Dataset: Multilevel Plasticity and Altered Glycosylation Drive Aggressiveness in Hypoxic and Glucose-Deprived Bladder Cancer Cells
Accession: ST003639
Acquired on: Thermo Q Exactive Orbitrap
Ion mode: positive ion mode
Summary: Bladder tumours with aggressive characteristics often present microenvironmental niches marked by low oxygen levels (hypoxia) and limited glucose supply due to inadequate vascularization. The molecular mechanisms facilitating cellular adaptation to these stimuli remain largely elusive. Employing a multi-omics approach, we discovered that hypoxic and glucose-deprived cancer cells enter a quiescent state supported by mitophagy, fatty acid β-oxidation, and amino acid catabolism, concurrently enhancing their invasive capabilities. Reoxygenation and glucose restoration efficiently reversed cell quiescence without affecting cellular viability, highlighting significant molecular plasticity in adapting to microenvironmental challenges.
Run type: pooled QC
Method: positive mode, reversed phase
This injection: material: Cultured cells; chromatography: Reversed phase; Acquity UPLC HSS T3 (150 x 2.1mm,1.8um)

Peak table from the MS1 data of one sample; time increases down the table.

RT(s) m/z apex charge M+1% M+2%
406 129.1275 8.5e4 - - -
406 109.0845 8.3e4 - - -
406 223.1692 6.8e4 - - -
406 231.9710 6.8e4 - - -
406 253.1799 6.7e4 - - -
407 328.3207 8.7e4 - - -
407 357.3557 8.2e4 - - -
407 105.0339 7.9e4 - - -
407 248.9004 7.1e4 - - -
407 154.4858 6.6e4 - - -
408 214.9175 2.2e5 - - -
408 155.0419 1.1e5 - - -
408 417.8462 9.0e4 - - -
408 447.3467 7.8e4 - - -
408 149.0598 7.0e4 - - -
408 344.3155 6.9e4 - - -
408 498.4599 6.2e4 - - -
410 412.3418 1.5e5 - - -
410 326.9210 7.6e4 - - -
410 117.0913 7.6e4 - - -
410 154.1226 7.5e4 - - -
410 213.1849 7.5e4 - - -
410 206.1175 6.7e4 - - -
411 116.0022 1.2e5 - - -
411 154.9834 9.4e4 - - -
411 393.7402 8.4e4 - - -
411 175.0814 6.8e4 - - -
411 125.9816 6.7e4 - - -
411 265.1223 5.8e4 - - -
412 263.1675 1.5e5 - - -
412 408.2574 7.2e4 - - -
412 74.5313 6.7e4 - - -
412 143.0491 6.6e4 - - -
413 356.3520 2.9e5 - - -
413 474.3575 1.8e5 - - -
413 215.1252 1.2e5 - - -
413 168.9805 1.1e5 - - -
413 113.9704 1.0e5 - - -
413 196.0039 8.3e4 - - -
413 181.1587 6.6e4 - - -
415 136.0642 2.4e5 - - -
415 257.0993 1.2e5 - - -
415 102.0617 8.9e4 - - -
415 126.0240 8.1e4 - - -
415 167.0702 7.9e4 - - -
415 114.1240 7.3e4 - - -
415 195.1743 7.0e4 - - -
415 149.0716 6.3e4 - - -
415 201.0082 6.1e4 - - -
415 225.1848 5.7e4 - - -
416 136.0380 1.1e5 - - -
416 136.0051 9.9e4 - - -
416 400.3783 8.3e4 - - -
416 125.9644 6.6e4 - - -
416 215.1643 5.4e4 - - -
417 266.6389 1.2e5 - - -
417 244.2270 1.1e5 - - -
417 168.1383 6.5e4 - - -
417 127.9540 5.2e4 - - -
418 249.1832 1.4e5 - - -
418 138.0279 1.2e5 - - -
418 191.1794 1.1e5 - - -
418 219.1128 1.1e5 - - -
418 105.0339 9.2e4 - - -
418 109.9895 7.5e4 - - -
418 114.0592 7.1e4 - - -
418 91.0548 6.8e4 - - -
420 102.0069 9.1e4 - - -
420 211.1329 8.0e4 - - -
420 193.1588 7.4e4 - - -
420 401.8739 7.1e4 - - -
420 110.0140 6.5e4 - - -
420 112.0066 6.1e4 - - -
421 450.3577 1.5e5 - - -
421 103.0323 9.0e4 - - -
421 195.0199 8.9e4 - - -
421 149.0295 6.4e4 - - -
421 611.1840 5.6e4 - - -
422 125.9913 6.3e4 - - -
422 114.0958 6.2e4 - - -
422 223.1692 6.1e4 - - -
424 432.2379 1.7e5 - - -
424 89.5103 1.0e5 - - -
424 460.2689 9.2e4 - - -
424 115.9578 6.8e4 - - -
425 208.0394 2.6e5 - - -
425 179.1431 7.5e4 - - -
426 90.0088 1.4e5 - - -
426 231.1590 9.5e4 - - -
426 139.0753 9.1e4 - - -
426 145.9854 7.2e4 - - -
427 180.0444 1.0e5 - - -
427 123.0554 6.0e4 - - -
427 265.1221 5.6e4 - - -
427 141.1273 5.5e4 - - -
429 526.2927 3.8e5 1 30 -
430 136.0307 2.6e5 - - -
430 282.6233 1.9e5 - - -
430 102.0403 9.8e4 - - -
430 155.0014 9.7e4 - - -
430 125.9946 7.9e4 - - -
430 103.0951 7.6e4 - - -
430 114.0975 7.4e4 - - -
430 110.0270 6.3e4 - - -
430 162.0994 5.8e4 - - -
431 270.6233 2.7e5 - - -
431 315.1220 2.3e5 - - -
431 99.0142 1.9e5 - - -
431 321.1306 1.7e5 - - -
431 332.1491 1.4e5 - - -
431 353.0781 1.1e5 - - -
431 278.6094 1.1e5 - - -
431 188.1433 5.8e4 - - -
432 568.3391 1.8e5 - - -
432 303.6468 1.3e5 - - -
432 116.0530 6.9e4 - - -
432 125.9815 6.6e4 - - -
432 97.5343 6.5e4 - - -
432 498.4598 6.4e4 - - -
432 153.0545 5.9e4 - - -
434 291.6468 2.4e5 - - -
434 184.9857 1.7e5 - - -
434 154.9837 7.5e4 - - -
434 221.1900 7.3e4 - - -
434 102.0308 6.8e4 - - -
434 167.0252 6.6e4 - - -
434 134.0603 6.4e4 - - -
434 149.0172 6.2e4 - - -
434 272.9342 5.9e4 - - -
434 99.0446 5.3e4 - - -
435 125.9487 7.6e4 - - -
435 115.9577 6.8e4 - - -
435 143.0491 6.2e4 - - -
435 253.1798 6.1e4 - - -
436 136.0312 2.5e5 - - -
436 103.0393 2.1e5 - - -
436 113.9705 1.1e5 - - -
436 164.1264 7.9e4 - - -
436 148.1121 6.5e4 - - -
436 138.0912 6.3e4 - - -
436 127.9825 5.9e4 - - -
438 136.0138 2.6e5 - - -
438 156.9908 2.2e5 - - -
438 141.9833 1.6e5 - - -
438 407.7558 1.3e5 - - -
438 145.1011 8.0e4 - - -
438 125.9795 7.4e4 - - -
438 241.0682 6.3e4 - - -
438 129.0528 6.2e4 - - -
438 166.9550 6.0e4 - - -
438 167.0010 5.7e4 - - -
439 161.1325 2.6e5 - - -
439 275.1407 1.4e5 - - -
439 331.2476 1.4e5 - - -
439 254.2114 1.2e5 - - -
439 123.0489 1.0e5 - - -
439 371.2401 1.0e5 - - -
439 159.1169 8.8e4 - - -
439 186.9811 8.4e4 - - -
439 393.7405 8.1e4 - - -
439 121.0512 6.1e4 - - -
439 386.2554 5.5e4 - - -
440 136.0171 1.9e5 - - -
440 115.9644 1.7e5 - - -
440 90.0090 1.4e5 - - -
440 178.1590 1.3e5 - - -
440 126.0915 1.1e5 - - -
440 158.9861 1.1e5 - - -
440 176.1351 5.3e4 - - -
441 354.2847 1.9e5 - - -
441 250.1293 1.4e5 - - -
441 138.0628 1.1e5 - - -
441 408.2927 1.0e5 - - -
443 273.1693 2.6e5 - - -
443 308.1288 1.7e5 - - -
443 252.1270 1.5e5 - - -
443 295.1515 1.4e5 - - -
443 112.0066 7.1e4 - - -
444 293.1534 3.3e5 - - -
444 223.0636 2.8e5 - - -
444 120.5278 2.7e5 - - -
444 337.0747 1.6e5 - - -
444 297.0823 1.5e5 - - -
444 149.1173 9.0e4 - - -
444 181.1587 7.5e4 - - -
444 143.0107 7.4e4 - - -
444 148.1121 5.8e4 - - -
445 446.4202 8.9e4 - - -
445 183.9855 6.1e4 - - -
445 205.1588 5.9e4 - - -
445 149.0718 5.8e4 - - -
447 528.3083 3.1e5 - - -
447 102.0618 8.2e4 - - -
447 190.1224 8.2e4 - - -
447 114.1242 7.0e4 - - -
447 148.9769 6.6e4 - - -
447 97.5343 6.3e4 - - -
447 167.0702 6.2e4 - - -
448 253.1797 3.5e5 - - -
448 466.3290 1.4e5 - - -
448 314.3416 9.1e4 - - -
448 452.3730 8.1e4 - - -
448 183.1380 6.6e4 - - -
448 177.0911 6.3e4 - - -
448 91.0548 6.0e4 - - -
449 277.2372 3.0e5 - - -
449 294.2638 2.1e5 - - -
449 304.6547 1.4e5 - - -
449 610.1830 9.7e4 - - -
449 413.2792 7.5e4 - - -
451 570.3549 2.1e5 - - -
451 374.3628 1.6e5 - - -
451 538.1625 6.5e4 - - -
451 149.0172 5.7e4 - - -
451 134.0604 5.7e4 - - -
452 139.9878 3.4e5 - - -
452 295.9684 1.0e5 - - -
452 232.9675 6.6e4 - - -
452 83.0153 6.0e4 - - -
453 135.9791 2.0e5 - - -
453 117.0913 7.2e4 - - -
453 238.9430 6.7e4 - - -
454 154.9966 1.2e5 - - -
454 219.1955 1.0e5 - - -
454 251.1262 6.0e4 - - -
454 168.0102 5.0e4 - - -
456 400.2712 1.4e5 - - -
456 267.6469 1.3e5 - - -
456 288.1601 1.3e5 - - -
456 206.1176 6.9e4 - - -
456 111.0099 6.0e4 - - -
456 165.0675 5.1e4 - - -
456 217.1045 4.9e4 - - -
457 239.9665 2.9e5 - - -
457 112.0183 1.8e5 - - -
457 440.3733 1.4e5 - - -
458 385.7538 1.2e5 - - -
458 325.2372 9.6e4 - - -
458 356.3520 7.3e4 - - -
458 143.0491 7.0e4 - - -
458 186.1853 5.8e4 - - -
458 191.0227 4.9e4 - - -
458 114.0954 4.8e4 - - -
460 136.0640 2.1e5 - - -
460 408.3234 1.3e5 - - -
460 225.1095 9.5e4 - - -
460 109.0765 7.6e4 - - -
460 138.0913 6.6e4 - - -
460 247.2056 6.5e4 - - -
460 126.0242 6.4e4 - - -
461 91.0281 2.7e5 - - -
461 263.2004 1.2e5 - - -
461 175.0814 6.2e4 - - -
461 251.2004 5.8e4 - - -
461 141.1097 5.0e4 - - -
461 186.2217 4.6e4 - - -
462 398.7617 9.4e4 - - -
462 413.2659 9.2e4 - - -
462 175.1118 4.7e4 - - -
463 537.1657 9.6e4 - - -
463 255.1953 8.4e4 - - -
463 271.1149 6.2e4 - - -
463 149.0294 5.4e4 - - -
463 102.1556 4.4e4 - - -
465 454.2926 2.6e5 - - -
465 157.0834 1.5e5 - - -
465 114.0957 5.9e4 - - -
465 216.1747 5.6e4 - - -
465 127.0214 4.6e4 - - -
465 223.1692 4.6e4 - - -
466 385.9021 7.6e4 - - -
466 168.1383 6.0e4 - - -
466 391.7796 4.6e4 - - -
467 399.7696 3.0e5 - - -
467 127.0755 1.3e5 - - -
467 211.1692 6.7e4 - - -
467 147.0917 6.1e4 - - -
467 211.0391 5.3e4 - - -
467 192.9762 4.5e4 - - -
469 135.9805 2.0e5 - - -
469 156.9840 1.3e5 - - -
469 179.1179 1.0e5 - - -
469 313.9607 7.9e4 - - -
469 125.9487 6.0e4 - - -
469 159.1573 5.6e4 - - -
469 219.1128 5.5e4 - - -
470 288.1600 3.4e5 - - -
470 296.1461 1.8e5 - - -
470 580.2914 1.1e5 - - -
470 295.6481 1.0e5 - - -
470 140.9956 5.5e4 - - -
470 522.5035 5.3e4 - - -
470 213.1848 4.9e4 - - -
470 125.9911 4.9e4 - - -
470 371.2642 4.8e4 - - -
471 177.1023 4.2e4 - - -
473 98.9847 1.3e5 - - -
473 136.0385 1.1e5 - - -
473 111.5412 9.6e4 - - -
473 97.5343 6.4e4 - - -
473 190.9572 6.1e4 - - -
473 141.1273 5.7e4 - - -
473 257.9770 5.6e4 - - -
474 280.9930 2.1e5 - - -
474 136.0172 2.0e5 - - -
474 259.6312 1.8e5 - - -
474 198.9784 1.4e5 - - -
474 214.2165 1.3e5 - - -
474 211.1093 7.8e4 - - -
475 309.2057 1.4e5 - - -
475 165.0677 6.3e4 - - -
475 129.1275 5.8e4 - - -
475 170.9852 4.5e4 - - -
477 167.0701 5.5e4 - - -
478 296.9712 2.9e5 - - -
478 101.0795 7.9e4 - - -
478 606.3075 6.8e4 - - -
478 148.1121 6.4e4 - - -
478 179.1430 5.1e4 - - -
478 611.1836 4.8e4 - - -
479 282.9047 6.6e4 - - -
479 103.9560 4.7e4 - - -
480 136.0384 1.3e5 - - -
480 116.0531 6.0e4 - - -
480 273.9546 5.8e4 - - -
482 305.1746 1.9e5 - - -
482 185.1146 9.5e4 - - -
482 271.1878 5.5e4 - - -
482 91.0548 5.1e4 - - -
482 321.2421 5.1e4 - - -
482 183.0127 4.5e4 - - -
483 434.3391 2.8e5 1 22 -
483 125.5526 5.8e4 - - -
483 83.0862 5.4e4 - - -
484 287.1980 3.2e5 - - -
484 247.2056 1.3e5 - - -
486 271.2266 1.3e5 - - -
486 259.6312 1.2e5 - - -
486 253.2161 8.2e4 - - -
486 312.3622 6.2e4 - - -
487 249.1849 2.8e5 - - -
487 159.1168 6.3e4 - - -
487 199.1303 5.4e4 - - -
487 155.1178 5.2e4 - - -
488 235.1692 1.7e5 - - -
488 259.1393 1.0e5 - - -
488 200.2009 7.2e4 - - -
488 103.0951 5.2e4 - - -
488 211.0391 4.9e4 - - -
490 370.3678 6.1e4 - - -
490 168.0102 5.0e4 - - -
490 134.0603 4.5e4 - - -
491 606.3073 1.1e5 - - -
491 538.1626 6.1e4 - - -
491 114.0957 5.8e4 - - -
492 482.3605 3.2e5 1 28 -
492 288.1423 8.1e4 - - -
492 219.1127 5.1e4 - - -
492 160.9870 4.8e4 - - -
494 115.0393 2.1e5 - - -
494 107.0707 1.7e5 - - -
494 272.9342 6.7e4 - - -
494 413.2790 5.2e4 - - -
494 176.1351 4.5e4 - - -
495 352.3055 3.7e5 - - -
495 151.0965 3.5e5 - - -
495 269.2085 3.4e5 - - -
495 267.1565 2.9e5 - - -
495 171.1018 2.0e5 - - -
495 313.2347 1.9e5 - - -
495 335.2788 1.6e5 - - -
495 264.2532 1.5e5 - - -
495 136.0051 1.4e5 - - -
495 442.3889 1.0e5 - - -
495 241.2161 8.8e4 - - -
495 181.1586 5.7e4 - - -
495 303.2316 4.4e4 - - -
496 355.2241 3.5e5 - - -
496 135.1017 6.0e4 - - -
496 186.1853 4.7e4 - - -
498 480.3446 3.8e5 1 22 -
498 225.0292 1.2e5 - - -
498 127.0755 1.1e5 - - -
498 131.0857 4.7e4 - - -
498 175.1119 4.4e4 - - -
499 199.9988 8.9e4 - - -
499 207.1591 6.0e4 - - -
499 179.1430 5.1e4 - - -
499 102.1005 4.5e4 - - -
499 178.0000 4.2e4 - - -
500 136.0171 1.3e5 - - -
500 206.1904 1.2e5 - - -
500 205.1586 5.2e4 - - -
500 140.9957 4.6e4 - - -
502 306.2426 7.5e4 - - -
502 202.0135 5.7e4 - - -
502 114.0956 5.6e4 - - -
502 81.0535 5.5e4 - - -
502 141.1098 5.3e4 - - -
502 174.0664 4.1e4 - - -
